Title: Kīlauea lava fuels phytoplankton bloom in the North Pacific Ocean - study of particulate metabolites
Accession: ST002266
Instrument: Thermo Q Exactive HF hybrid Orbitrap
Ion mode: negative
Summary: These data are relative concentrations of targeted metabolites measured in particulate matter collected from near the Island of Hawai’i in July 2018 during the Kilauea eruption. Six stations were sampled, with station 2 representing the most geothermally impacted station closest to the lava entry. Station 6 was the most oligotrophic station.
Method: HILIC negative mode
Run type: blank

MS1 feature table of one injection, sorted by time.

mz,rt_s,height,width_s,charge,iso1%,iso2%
224.9274,723,8.4e4,8,-,-,-
273.0293,724,1.2e5,8,-,-,-
60.9742,724,9.6e4,7,-,-,-
103.0390,724,8.6e4,25,-,-,-
283.8805,725,1.2e5,23,-,-,-
150.9587,725,1.0e5,51,-,-,-
562.8753,725,6.1e4,8,-,-,-
117.0911,726,6.4e4,6,-,-,-
254.8824,727,7.5e4,10,-,-,-
78.9657,727,6.8e4,11,-,-,-
60.8702,728,2.7e5,10,-,-,-
102.0550,728,8.7e4,8,-,-,-
131.0817,729,5.5e4,7,-,-,-
222.9152,730,9.3e4,18,-,-,-
61.0095,731,1.4e5,22,-,-,-
280.9059,731,1.3e5,15,-,-,-
112.9846,731,6.7e4,10,-,-,-
212.8345,732,9.6e4,48,-,-,-
114.9352,733,3.3e5,5,-,-,-
207.9530,733,1.0e5,25,-,-,-
227.7690,735,1.5e5,45,-,-,-
61.0048,735,1.1e5,7,-,-,-
117.0183,736,6.4e4,6,-,-,-
176.9562,737,1.0e5,28,-,-,-
60.8706,738,2.7e5,5,-,-,-
61.0269,738,1.8e5,24,-,-,-
239.1403,738,8.0e4,20,-,-,-
102.0550,739,6.5e4,4,-,-,-
78.9579,740,3.2e5,19,-,-,-
208.9497,740,1.1e5,13,-,-,-
149.9619,740,1.0e5,54,-,-,-
110.9842,741,3.2e5,22,-,-,-
93.0335,741,3.1e5,73,-,-,-
132.9834,741,3.0e5,47,-,-,-
171.1384,741,9.5e4,11,-,-,-
195.9055,742,1.2e5,24,-,-,-
148.1124,742,7.8e4,7,-,-,-
238.9078,742,7.5e4,19,-,-,-
109.0396,744,1.4e5,5,-,-,-
83.0239,744,1.3e5,14,-,-,-
60.9738,744,1.1e5,8,-,-,-
111.0190,744,9.7e4,11,-,-,-
169.1228,744,6.8e4,10,-,-,-
233.1547,744,1.0e5,20,-,-,-
84.0079,744,9.7e4,11,-,-,-
61.0272,745,1.9e5,5,-,-,-
214.0806,746,2.9e5,72,-,-,-
184.0069,746,8.4e4,7,-,-,-
431.0901,746,8.4e4,10,-,-,-
391.0969,747,3.1e5,11,-,-,-
147.0291,747,1.6e5,23,-,-,-
99.9247,747,8.4e4,8,-,-,-
174.9539,747,5.3e4,8,-,-,-
60.9672,748,3.2e5,8,-,-,-
433.0762,748,3.1e5,9,-,-,-
399.1553,748,3.0e5,10,-,-,-
375.1318,748,1.5e5,11,-,-,-
433.1099,748,9.5e4,6,-,-,-
60.9568,749,2.0e5,26,-,-,-
61.0359,749,1.9e5,64,-,-,-
132.0293,749,1.3e5,9,-,-,-
355.1543,749,1.3e5,8,-,-,-
435.0741,750,2.4e5,8,-,-,-
388.1232,750,2.0e5,8,-,-,-
131.0343,750,1.5e5,21,-,-,-
449.0875,750,1.1e5,8,-,-,-
416.1459,751,2.6e5,8,-,-,-
350.8677,751,1.1e5,15,-,-,-
89.0233,751,1.0e5,29,-,-,-
415.1123,751,9.0e4,8,-,-,-
173.9569,751,5.7e4,5,-,-,-
210.0594,752,1.9e5,24,-,-,-
283.6375,752,1.0e5,276,-,-,-
179.0557,753,2.8e5,9,-,-,-
338.9098,753,6.6e4,7,-,-,-
161.0449,755,1.1e5,29,-,-,-
98.0237,755,9.2e4,7,-,-,-
114.9352,756,3.0e5,8,-,-,-
61.0044,756,1.1e5,7,-,-,-
150.9588,757,8.5e4,5,-,-,-
211.2819,757,7.9e4,24,-,-,-
102.0549,758,7.0e4,25,-,-,-
415.1465,759,1.4e5,11,-,-,-
109.0397,759,1.0e5,11,-,-,-
112.9846,759,8.7e4,28,-,-,-
111.0190,759,8.0e4,11,-,-,-
283.6297,760,9.7e4,234,-,-,-
133.9842,760,1.4e5,11,-,-,-
199.1699,760,8.6e4,10,-,-,-
61.0270,762,2.0e5,22,-,-,-
195.9055,762,8.1e4,6,-,-,-
348.8589,762,4.8e4,8,-,-,-
94.9631,763,1.1e5,64,-,-,-
117.9277,763,1.1e5,28,-,-,-
253.9031,764,8.3e4,15,-,-,-
88.0029,765,7.1e4,8,-,-,-
180.9575,765,5.8e4,8,-,-,-
190.9745,766,1.2e5,66,-,-,-
176.9562,766,1.0e5,95,-,-,-
60.9794,766,8.2e4,11,-,-,-
60.9741,767,1.1e5,17,-,-,-
133.0174,767,1.0e5,86,-,-,-
134.9810,769,1.3e5,46,-,-,-
134.9597,770,1.1e5,37,-,-,-
61.0095,771,9.9e4,26,-,-,-
233.1546,771,6.6e4,10,-,-,-
212.8726,771,5.7e4,7,-,-,-
61.0359,772,1.7e5,6,-,-,-
171.1385,772,8.0e4,17,-,-,-
222.9151,772,7.8e4,19,-,-,-
206.1630,772,6.9e4,10,-,-,-
169.0976,773,5.4e4,8,-,-,-
101.0233,774,1.1e5,102,-,-,-
140.9647,775,1.6e5,23,-,-,-
120.0372,776,1.3e5,7,-,-,-
147.0291,777,1.7e5,11,-,-,-
102.0265,778,1.2e5,8,-,-,-
96.9686,778,8.2e4,29,-,-,-
111.0189,780,8.9e4,15,-,-,-
208.9342,780,7.1e4,8,-,-,-
61.0269,780,1.9e5,48,-,-,-
85.0284,781,1.3e5,53,-,-,-
170.0092,781,8.7e4,4,-,-,-
350.8677,782,1.1e5,41,-,-,-
151.0393,782,6.0e4,5,-,-,-
127.8964,783,1.6e5,14,-,-,-
103.0390,783,1.2e5,39,-,-,-
284.2681,783,9.8e4,22,-,-,-
290.8665,783,6.2e4,7,-,-,-
107.0353,784,2.7e5,6,-,-,-
109.0397,785,3.0e5,7,-,-,-
83.0239,785,2.7e5,5,-,-,-
303.8770,785,9.9e4,13,-,-,-
179.0556,785,9.5e4,6,-,-,-
89.0233,785,8.4e4,21,-,-,-
112.9846,785,7.6e4,31,-,-,-
227.7647,786,1.4e5,6,-,-,-
214.8326,786,1.3e5,62,-,-,-
61.0272,787,2.1e5,14,-,-,-
60.9572,787,1.9e5,5,-,-,-
241.8952,787,1.6e5,25,-,-,-
78.9579,789,7.4e4,6,-,-,-
280.9058,792,1.3e5,5,-,-,-
166.0502,792,9.6e4,5,-,-,-
272.9247,793,1.8e5,10,-,-,-
195.9055,793,5.9e4,6,-,-,-
284.3812,793,5.6e4,8,-,-,-
60.9567,794,2.2e5,58,-,-,-
63.9996,794,1.1e5,7,-,-,-
211.2820,794,7.4e4,9,-,-,-
223.9307,794,7.4e4,7,-,-,-
170.9963,795,8.0e4,30,-,-,-
60.9673,795,2.7e5,15,-,-,-
134.9597,795,6.4e4,10,-,-,-
214.9334,796,1.3e5,37,-,-,-
212.8345,796,1.3e5,34,-,-,-
328.9063,797,1.1e5,14,-,-,-
60.9791,797,1.1e5,8,-,-,-
250.1454,797,5.4e4,5,-,-,-
190.9183,798,2.8e5,139,-,-,-
224.9272,798,9.1e4,19,-,-,-
237.9044,799,1.0e5,12,-,-,-
267.1112,799,1.0e5,18,-,-,-
207.9530,799,9.7e4,68,-,-,-
253.9029,800,1.1e5,44,-,-,-
306.9004,800,7.5e4,14,-,-,-
233.1546,801,7.4e4,9,-,-,-
107.0353,802,2.7e5,12,-,-,-
312.8755,802,9.4e4,4,-,-,-
102.0550,802,5.5e4,7,-,-,-
284.2683,803,9.8e4,23,-,-,-
60.9664,804,2.5e5,24,-,-,-
227.7678,804,1.5e5,26,-,-,-
60.9742,804,1.4e5,24,-,-,-
61.0091,804,1.0e5,20,-,-,-
187.9304,804,1.0e5,13,-,-,-
222.9151,804,9.4e4,52,-,-,-
180.9576,804,7.7e4,11,-,-,-
102.9877,805,1.8e5,23,-,-,-
328.9062,805,8.2e4,8,-,-,-
249.8836,806,7.7e4,7,-,-,-
232.9246,809,1.0e5,7,-,-,-
133.0173,811,9.1e4,10,-,-,-
84.0079,811,8.2e4,28,-,-,-
102.0550,811,5.6e4,8,-,-,-
137.9397,811,1.2e5,51,-,-,-
103.0390,811,1.1e5,21,-,-,-
103.0026,811,1.0e5,17,-,-,-
60.9735,811,9.5e4,7,-,-,-
111.0189,811,8.4e4,11,-,-,-
206.1630,811,7.2e4,8,-,-,-
88.0030,811,6.6e4,7,-,-,-
83.0240,812,3.2e5,4,-,-,-
109.0397,812,3.0e5,5,-,-,-
61.0095,812,1.3e5,7,-,-,-
303.8769,812,9.9e4,14,-,-,-
150.9374,812,6.6e4,9,-,-,-
258.8830,812,6.2e4,6,-,-,-
214.0808,813,2.6e5,61,-,-,-
91.0210,813,2.4e5,97,-,-,-
